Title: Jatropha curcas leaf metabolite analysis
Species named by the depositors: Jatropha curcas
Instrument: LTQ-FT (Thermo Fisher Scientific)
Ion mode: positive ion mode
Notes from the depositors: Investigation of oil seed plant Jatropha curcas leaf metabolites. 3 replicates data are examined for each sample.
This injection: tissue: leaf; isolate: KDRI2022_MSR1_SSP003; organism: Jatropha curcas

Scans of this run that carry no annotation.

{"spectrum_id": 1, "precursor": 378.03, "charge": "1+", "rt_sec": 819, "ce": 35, "productMz": [309.96], "relInt": [100]}

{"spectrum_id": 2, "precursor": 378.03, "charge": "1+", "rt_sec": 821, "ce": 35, "productMz": [309.97], "relInt": [100]}

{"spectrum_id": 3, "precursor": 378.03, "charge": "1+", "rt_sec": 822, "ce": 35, "productMz": [309.97], "relInt": [100]}

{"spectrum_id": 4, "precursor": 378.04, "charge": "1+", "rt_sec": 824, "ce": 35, "productMz": [309.98], "relInt": [100]}

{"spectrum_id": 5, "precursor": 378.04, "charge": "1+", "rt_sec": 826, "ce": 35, "productMz": [309.99], "relInt": [100]}

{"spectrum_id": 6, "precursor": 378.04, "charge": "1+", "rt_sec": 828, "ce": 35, "productMz": [309.96], "relInt": [100]}

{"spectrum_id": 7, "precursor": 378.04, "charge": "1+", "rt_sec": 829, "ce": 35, "productMz": [309.97], "relInt": [100]}

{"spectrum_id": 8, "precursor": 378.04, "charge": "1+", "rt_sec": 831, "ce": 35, "productMz": [309.97], "relInt": [100]}

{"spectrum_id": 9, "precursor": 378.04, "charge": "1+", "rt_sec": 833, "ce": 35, "productMz": [309.96], "relInt": [100]}

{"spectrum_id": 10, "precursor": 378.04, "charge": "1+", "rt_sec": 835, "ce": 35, "productMz": [309.96], "relInt": [100]}

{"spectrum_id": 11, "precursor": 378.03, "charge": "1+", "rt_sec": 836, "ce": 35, "productMz": [309.98], "relInt": [100]}

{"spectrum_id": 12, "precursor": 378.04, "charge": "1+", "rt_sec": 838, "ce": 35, "productMz": [309.95], "relInt": [100]}

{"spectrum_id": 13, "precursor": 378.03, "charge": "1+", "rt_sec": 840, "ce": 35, "productMz": [310.00], "relInt": [100]}

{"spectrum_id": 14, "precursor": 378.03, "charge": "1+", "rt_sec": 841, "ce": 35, "productMz": [309.98], "relInt": [100]}

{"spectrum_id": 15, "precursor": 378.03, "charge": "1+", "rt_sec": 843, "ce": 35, "productMz": [309.93], "relInt": [100]}

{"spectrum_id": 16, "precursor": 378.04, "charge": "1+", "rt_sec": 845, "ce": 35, "productMz": [309.98], "relInt": [100]}

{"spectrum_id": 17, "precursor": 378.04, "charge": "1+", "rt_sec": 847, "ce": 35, "productMz": [309.98], "relInt": [100]}

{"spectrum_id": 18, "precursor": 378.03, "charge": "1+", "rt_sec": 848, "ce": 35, "productMz": [309.99], "relInt": [100]}

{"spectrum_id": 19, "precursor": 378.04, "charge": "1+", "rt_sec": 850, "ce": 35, "productMz": [309.95], "relInt": [100]}

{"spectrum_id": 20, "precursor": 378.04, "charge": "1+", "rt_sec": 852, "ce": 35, "productMz": [309.94], "relInt": [100]}

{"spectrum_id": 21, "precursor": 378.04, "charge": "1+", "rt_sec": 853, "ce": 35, "productMz": [309.98], "relInt": [100]}

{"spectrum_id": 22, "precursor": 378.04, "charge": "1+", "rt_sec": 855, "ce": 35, "productMz": [309.98], "relInt": [100]}

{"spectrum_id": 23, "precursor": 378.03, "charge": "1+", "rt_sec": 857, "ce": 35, "productMz": [309.95], "relInt": [100]}

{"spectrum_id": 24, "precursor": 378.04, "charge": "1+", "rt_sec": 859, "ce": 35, "productMz": [310.00], "relInt": [100]}

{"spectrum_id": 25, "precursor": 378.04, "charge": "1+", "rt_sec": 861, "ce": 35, "productMz": [309.97], "relInt": [100]}

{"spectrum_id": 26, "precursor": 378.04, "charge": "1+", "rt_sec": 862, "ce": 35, "productMz": [309.99], "relInt": [100]}

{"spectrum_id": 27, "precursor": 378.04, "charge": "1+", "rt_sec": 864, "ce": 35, "productMz": [309.97], "relInt": [100]}

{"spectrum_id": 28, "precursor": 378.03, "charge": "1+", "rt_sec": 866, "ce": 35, "productMz": [309.97], "relInt": [100]}

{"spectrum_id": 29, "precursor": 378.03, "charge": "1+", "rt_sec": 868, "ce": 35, "productMz": [309.98], "relInt": [100]}

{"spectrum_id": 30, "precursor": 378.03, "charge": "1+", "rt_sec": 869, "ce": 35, "productMz": [309.97], "relInt": [100]}

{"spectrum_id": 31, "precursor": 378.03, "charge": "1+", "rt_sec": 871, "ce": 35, "productMz": [309.97], "relInt": [100]}

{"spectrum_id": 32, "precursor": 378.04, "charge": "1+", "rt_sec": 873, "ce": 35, "productMz": [309.98], "relInt": [100]}

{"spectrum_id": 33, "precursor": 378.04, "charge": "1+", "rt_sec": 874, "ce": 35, "productMz": [309.98], "relInt": [100]}

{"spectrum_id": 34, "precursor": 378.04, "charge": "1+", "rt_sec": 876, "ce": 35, "productMz": [310.00], "relInt": [100]}

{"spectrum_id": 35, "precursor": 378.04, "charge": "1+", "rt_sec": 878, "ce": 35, "productMz": [309.97], "relInt": [100]}

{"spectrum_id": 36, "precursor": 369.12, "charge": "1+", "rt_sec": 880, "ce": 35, "productMz": [207.10,203.16,185.03], "relInt": [7,100,12]}

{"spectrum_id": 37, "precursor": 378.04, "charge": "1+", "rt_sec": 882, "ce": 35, "productMz": [310.00], "relInt": [100]}

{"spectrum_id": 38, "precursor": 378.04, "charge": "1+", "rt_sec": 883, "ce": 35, "productMz": [309.97], "relInt": [100]}

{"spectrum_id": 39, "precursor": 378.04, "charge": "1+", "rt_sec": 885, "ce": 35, "productMz": [309.97], "relInt": [100]}

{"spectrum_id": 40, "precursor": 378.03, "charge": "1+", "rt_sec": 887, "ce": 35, "productMz": [309.99], "relInt": [100]}

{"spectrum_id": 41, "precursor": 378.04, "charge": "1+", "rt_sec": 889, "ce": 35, "productMz": [309.96], "relInt": [100]}

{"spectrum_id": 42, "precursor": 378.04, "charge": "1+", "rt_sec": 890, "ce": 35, "productMz": [309.99], "relInt": [100]}

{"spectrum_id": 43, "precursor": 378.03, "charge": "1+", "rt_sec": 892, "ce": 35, "productMz": [309.97], "relInt": [100]}

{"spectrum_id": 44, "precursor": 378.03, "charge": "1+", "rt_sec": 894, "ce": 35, "productMz": [309.98], "relInt": [100]}

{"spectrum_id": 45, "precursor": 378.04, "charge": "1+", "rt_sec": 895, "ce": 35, "productMz": [309.97], "relInt": [100]}

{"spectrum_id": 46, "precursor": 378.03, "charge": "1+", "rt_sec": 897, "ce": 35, "productMz": [310.00], "relInt": [100]}

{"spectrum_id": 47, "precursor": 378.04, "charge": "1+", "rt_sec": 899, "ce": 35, "productMz": [309.97], "relInt": [100]}

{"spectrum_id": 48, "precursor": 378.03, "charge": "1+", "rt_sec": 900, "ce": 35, "productMz": [309.96], "relInt": [100]}

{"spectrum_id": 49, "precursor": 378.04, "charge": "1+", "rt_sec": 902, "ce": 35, "productMz": [309.98], "relInt": [100]}

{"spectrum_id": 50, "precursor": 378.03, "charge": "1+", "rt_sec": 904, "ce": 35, "productMz": [309.96], "relInt": [100]}

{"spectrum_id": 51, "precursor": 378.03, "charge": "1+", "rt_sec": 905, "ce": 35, "productMz": [309.97], "relInt": [100]}

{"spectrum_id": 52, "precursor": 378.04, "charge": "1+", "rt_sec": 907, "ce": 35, "productMz": [309.98], "relInt": [100]}

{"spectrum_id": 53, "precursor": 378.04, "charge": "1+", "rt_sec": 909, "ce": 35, "productMz": [309.98], "relInt": [100]}

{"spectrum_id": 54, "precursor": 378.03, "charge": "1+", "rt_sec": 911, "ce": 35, "productMz": [309.97], "relInt": [100]}

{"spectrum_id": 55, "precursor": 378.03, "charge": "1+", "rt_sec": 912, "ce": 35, "productMz": [309.96], "relInt": [100]}

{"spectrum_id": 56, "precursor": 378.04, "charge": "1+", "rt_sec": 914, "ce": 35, "productMz": [309.98], "relInt": [100]}

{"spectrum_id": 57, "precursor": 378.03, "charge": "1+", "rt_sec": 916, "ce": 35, "productMz": [309.96], "relInt": [100]}

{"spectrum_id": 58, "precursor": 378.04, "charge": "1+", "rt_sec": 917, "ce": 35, "productMz": [310.00], "relInt": [100]}

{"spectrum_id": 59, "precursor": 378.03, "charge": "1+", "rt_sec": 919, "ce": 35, "productMz": [309.96], "relInt": [100]}

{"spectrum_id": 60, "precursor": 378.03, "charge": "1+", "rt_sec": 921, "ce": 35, "productMz": [309.94], "relInt": [100]}

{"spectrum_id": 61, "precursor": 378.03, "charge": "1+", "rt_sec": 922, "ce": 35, "productMz": [309.99], "relInt": [100]}

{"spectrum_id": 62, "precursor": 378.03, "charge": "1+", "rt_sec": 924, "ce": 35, "productMz": [309.96], "relInt": [100]}

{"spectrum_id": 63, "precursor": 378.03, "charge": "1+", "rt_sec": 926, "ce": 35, "productMz": [309.95], "relInt": [100]}

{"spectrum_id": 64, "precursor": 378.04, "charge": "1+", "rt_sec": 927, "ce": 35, "productMz": [309.94], "relInt": [100]}

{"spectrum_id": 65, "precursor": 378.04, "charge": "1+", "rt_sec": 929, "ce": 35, "productMz": [309.99], "relInt": [100]}

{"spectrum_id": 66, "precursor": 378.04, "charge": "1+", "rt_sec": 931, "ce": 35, "productMz": [309.97], "relInt": [100]}

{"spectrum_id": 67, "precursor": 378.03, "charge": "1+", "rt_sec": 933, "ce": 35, "productMz": [310.00], "relInt": [100]}

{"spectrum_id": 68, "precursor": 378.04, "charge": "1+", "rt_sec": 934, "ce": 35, "productMz": [309.96], "relInt": [100]}

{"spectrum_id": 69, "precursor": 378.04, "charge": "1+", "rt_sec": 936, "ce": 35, "productMz": [309.98], "relInt": [100]}

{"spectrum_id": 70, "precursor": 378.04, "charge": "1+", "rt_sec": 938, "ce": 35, "productMz": [309.97], "relInt": [100]}

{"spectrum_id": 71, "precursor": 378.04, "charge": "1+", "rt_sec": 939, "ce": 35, "productMz": [309.95], "relInt": [100]}

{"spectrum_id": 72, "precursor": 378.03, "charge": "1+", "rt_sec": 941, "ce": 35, "productMz": [309.96], "relInt": [100]}

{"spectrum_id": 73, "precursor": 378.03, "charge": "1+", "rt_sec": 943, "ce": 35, "productMz": [309.95], "relInt": [100]}

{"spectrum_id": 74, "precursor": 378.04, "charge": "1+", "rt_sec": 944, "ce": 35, "productMz": [309.95], "relInt": [100]}
